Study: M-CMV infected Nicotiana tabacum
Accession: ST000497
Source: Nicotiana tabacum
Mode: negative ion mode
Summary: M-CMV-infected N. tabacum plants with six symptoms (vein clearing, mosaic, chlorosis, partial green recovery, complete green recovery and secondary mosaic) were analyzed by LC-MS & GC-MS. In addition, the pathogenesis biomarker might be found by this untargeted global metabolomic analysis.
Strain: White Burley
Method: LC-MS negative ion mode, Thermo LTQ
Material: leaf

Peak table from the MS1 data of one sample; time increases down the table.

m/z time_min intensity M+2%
431.2 2.89 1.3e3 -
479.4 2.89 5.6e2 -
361.2 2.89 5.3e2 -
205.1 2.89 1.2e3 -
299.2 2.89 8.5e2 -
466.3 2.89 7.6e2 -
206.3 2.90 1.1e3 -
296.1 2.91 1.7e3 -
207.1 2.91 8.8e2 -
257.2 2.91 6.7e2 -
689.4 2.91 6.5e2 -
494.9 2.92 4.9e3 -
415.3 2.92 2.6e3 -
379.2 2.92 1.5e3 -
493.3 2.92 1.3e3 -
497.9 2.92 1.3e3 -
359.0 2.92 1.3e3 -
305.2 2.92 1.1e3 -
300.2 2.92 1.1e3 -
494.3 2.92 1.0e3 -
499.2 2.92 8.3e2 -
585.2 2.92 8.0e2 -
660.1 2.92 7.7e2 -
377.2 2.92 7.6e2 -
658.0 2.92 6.6e2 -
506.1 2.92 6.3e2 -
503.6 2.92 5.6e2 -
216.1 2.93 5.4e3 -
363.2 2.93 3.0e3 -
175.3 2.93 2.5e3 -
642.2 2.93 1.9e3 -
640.2 2.93 1.8e3 -
439.1 2.93 1.8e3 -
638.2 2.93 1.7e3 -
447.2 2.93 1.5e3 -
272.1 2.93 1.4e3 -
298.2 2.93 1.4e3 -
435.3 2.93 1.3e3 -
451.1 2.93 1.3e3 -
262.0 2.93 1.3e3 -
286.2 2.93 1.2e3 -
856.9 2.93 1.2e3 -
383.3 2.93 1.1e3 -
384.5 2.93 1.0e3 -
260.2 2.93 1.0e3 -
484.9 2.93 9.2e2 -
845.2 2.93 8.8e2 -
372.3 2.93 8.8e2 -
463.4 2.93 8.7e2 -
579.0 2.93 7.4e2 -
380.2 2.93 6.6e2 -
234.0 2.93 5.3e3 -
236.0 2.93 3.5e3 -
261.1 2.93 2.9e3 -
245.9 2.93 2.9e3 -
256.2 2.93 2.9e3 -
635.2 2.93 2.2e3 -
859.0 2.93 1.5e3 -
453.1 2.93 1.2e3 -
455.2 2.93 1.1e3 -
452.1 2.93 9.3e2 -
238.1 2.93 7.1e2 -
587.5 2.93 6.5e2 -
457.3 2.93 6.4e2 -
287.2 2.93 6.4e2 -
498.2 2.93 6.1e2 -
734.2 2.93 5.8e2 -
467.4 2.94 5.0e3 -
636.2 2.94 4.4e3 -
634.2 2.94 3.2e3 -
841.0 2.94 3.2e3 -
843.0 2.94 2.4e3 -
433.3 2.94 1.3e3 -
441.1 2.94 8.2e2 -
407.3 2.94 7.7e2 -
374.2 2.94 7.4e2 -
656.0 2.94 6.6e2 -
755.5 2.94 5.5e2 -
863.1 2.94 5.4e2 -
284.1 2.95 4.3e3 -
385.2 2.95 2.5e3 -
330.0 2.95 2.4e3 -
332.1 2.95 1.5e3 -
440.2 2.95 1.5e3 -
378.2 2.95 1.4e3 -
347.3 2.95 1.4e3 -
386.2 2.95 1.1e3 -
192.6 2.95 1.0e3 -
258.1 2.95 8.7e2 -
520.3 2.95 8.0e2 -
542.1 2.95 7.6e2 -
491.3 2.95 6.5e2 -
847.5 2.95 5.3e2 -
506.4 2.95 5.1e2 -
464.2 2.96 1.1e3 -
705.4 2.96 7.5e2 -
322.2 2.96 5.5e2 -
565.3 2.96 5.5e2 -
111.2 2.96 2.1e3 -
593.3 2.96 2.0e3 -
377.1 2.96 8.4e2 -
414.3 2.97 2.9e3 -
539.1 2.97 8.6e2 -
480.6 2.97 6.4e2 -
855.2 2.98 1.7e3 -
293.2 2.98 1.5e3 -
427.2 2.98 6.5e2 -
340.2 2.98 5.6e2 -
726.4 2.98 5.2e2 -
500.3 2.98 5.0e2 -
680.4 2.99 1.3e3 -
251.0 2.99 1.2e3 -
519.2 2.99 1.1e3 -
203.1 2.99 8.0e2 -
744.2 2.99 7.0e2 -
483.3 2.99 5.7e2 -
728.2 2.99 5.4e2 -
659.3 2.99 5.0e2 -
250.2 3.00 3.1e3 -
481.2 3.00 2.7e3 -
86.2 3.00 1.3e3 -
381.2 3.00 7.0e2 -
291.2 3.00 6.7e2 -
586.2 3.00 5.2e2 -
360.2 3.00 5.1e2 -
331.1 3.01 2.6e3 -
370.1 3.01 1.1e3 -
554.4 3.01 6.3e2 -
449.2 3.01 3.5e3 -
224.1 3.01 1.5e3 -
206.3 3.01 6.7e2 -
304.3 3.01 5.5e2 -
657.0 3.01 5.4e2 -
716.3 3.02 2.4e3 -
205.1 3.02 1.6e3 -
413.2 3.02 5.7e2 -
189.0 3.03 2.8e3 -
357.2 3.03 1.8e3 -
477.2 3.03 7.4e2 -
397.1 3.04 8.7e2 -
503.1 3.04 6.2e2 -
621.1 3.04 5.5e2 -
482.2 3.05 9.5e2 -
190.2 3.05 7.7e2 -
372.3 3.05 7.4e2 -
537.2 3.05 7.0e2 -
436.6 3.05 6.6e2 -
541.3 3.05 5.8e2 -
409.0 3.05 5.1e2 -
358.3 3.06 5.8e2 -
144.2 3.06 1.8e3 -
233.1 3.06 8.1e2 -
325.0 3.06 7.1e2 -
485.3 3.07 1.8e3 21
237.1 3.07 1.4e3 -
139.1 3.07 1.2e3 -
317.3 3.07 1.0e3 -
248.2 3.07 7.7e2 -
684.3 3.07 7.6e2 -
685.5 3.07 7.1e2 -
263.1 3.07 6.6e2 -
238.2 3.07 5.9e2 -
716.3 3.08 2.6e3 -
615.3 3.08 1.4e3 15
350.3 3.08 9.3e2 -
670.2 3.08 6.0e2 -
477.5 3.08 5.5e2 -
448.2 3.09 2.0e3 -
437.4 3.09 1.9e3 -
417.3 3.09 1.7e3 -
341.2 3.09 1.4e3 -
421.2 3.09 8.7e2 -
407.3 3.09 8.5e2 -
349.2 3.09 6.4e2 -
724.4 3.09 6.4e2 -
548.2 3.09 6.3e2 -
505.3 3.09 5.2e2 -
445.2 3.10 2.5e3 -
478.5 3.10 6.0e2 -
565.1 3.10 5.2e2 -
614.8 3.10 5.1e2 -
297.2 3.11 2.0e3 -
479.3 3.11 2.8e3 -
160.4 3.11 2.0e3 -
435.3 3.11 1.2e3 -
766.8 3.11 5.2e2 -
383.2 3.12 5.9e2 -
434.5 3.12 5.1e2 -
225.0 3.13 4.3e3 -
431.0 3.13 3.5e3 -
214.2 3.13 2.3e3 -
178.2 3.13 1.2e3 -
409.2 3.13 6.8e2 -
545.3 3.13 6.8e2 -
272.5 3.13 6.3e2 -
477.2 3.13 5.3e2 -
207.0 3.14 3.3e3 -
869.3 3.14 1.9e3 -
762.5 3.14 5.7e2 -
523.4 3.14 5.6e2 -
